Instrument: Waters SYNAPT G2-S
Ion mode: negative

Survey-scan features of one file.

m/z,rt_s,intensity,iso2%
440.250,371,1.4e4,-
790.374,371,7.7e3,-
530.278,372,3.3e5,6
498.252,372,3.4e4,-
773.377,372,2.0e4,19
598.265,372,1.3e4,-
703.375,374,9.0e3,-
545.278,375,8.4e3,-
646.325,377,1.3e5,11
619.311,377,1.6e4,11
614.350,377,1.1e4,-
784.491,378,1.1e4,11
187.098,378,1.0e4,-
544.293,379,3.0e4,-
531.258,379,1.4e4,-
528.262,379,9.7e3,-
902.461,379,8.4e3,-
804.407,380,8.5e3,-
514.283,384,2.9e7,6
660.340,384,8.2e4,11
515.362,384,4.0e4,-
516.339,384,1.1e4,-
514.749,384,1.1e4,-
530.278,385,4.5e4,-
515.210,385,1.9e4,-
515.425,385,1.7e4,-
644.310,385,1.2e4,-
634.319,385,1.1e4,-
638.422,385,7.7e3,-
510.252,386,3.8e4,-
484.273,386,3.4e4,8
515.246,386,1.6e4,-
1029.572,387,3.0e5,22
1051.553,387,2.3e5,22
515.167,387,2.3e4,-
515.325,387,2.3e4,-
515.439,387,1.9e4,-
515.133,387,1.2e4,-
517.286,388,3.3e5,2
516.232,388,1.3e4,-
515.638,388,9.7e3,-
500.268,389,1.5e4,9
582.270,390,4.6e4,-
1049.535,391,1.3e4,-
512.267,394,1.3e6,-
580.255,394,2.9e4,-
530.278,394,2.7e4,7
1047.521,394,1.6e4,-
736.292,396,1.8e4,-
543.314,396,8.6e3,-
498.288,397,2.0e5,7
646.325,399,2.2e4,-
253.051,399,1.8e4,-
557.329,402,1.9e4,6
570.309,402,1.3e4,-
439.187,402,8.1e3,-
487.236,404,1.2e4,14
496.272,406,1.2e5,-
494.257,407,2.8e4,-
512.267,408,2.2e5,-
544.293,408,2.1e5,-
995.584,408,1.7e4,16
663.335,408,1.4e4,17
492.241,408,1.2e4,-
580.255,408,8.2e3,-
561.308,409,2.8e4,10
566.275,409,1.2e4,-
669.464,409,1.0e4,-
483.241,409,7.6e3,-
498.288,410,1.1e6,6
582.269,410,2.7e4,10
1035.557,410,2.4e4,-
485.220,411,4.1e4,-
559.293,411,3.7e4,-
1029.571,412,3.3e5,22
1051.553,412,2.1e5,22
484.272,412,1.7e5,6
514.283,413,3.0e7,7
515.330,413,4.5e4,-
582.270,416,3.5e4,9
669.465,416,7.9e3,-
625.298,418,7.8e3,-
663.337,419,1.4e4,17
485.220,420,1.5e5,8
510.252,420,3.0e4,-
507.202,420,1.6e4,-
423.274,420,1.5e4,5
498.288,421,1.6e5,6
369.228,421,9.1e4,3
437.215,421,1.2e4,-
647.342,422,1.2e5,8
583.310,422,4.3e4,11
471.310,422,1.5e4,-
547.293,422,1.4e4,26
715.328,422,1.3e4,14
517.315,422,1.1e4,13
569.331,422,9.2e3,-
464.301,423,4.7e4,-
487.272,423,8.3e3,-
554.314,425,3.2e4,-
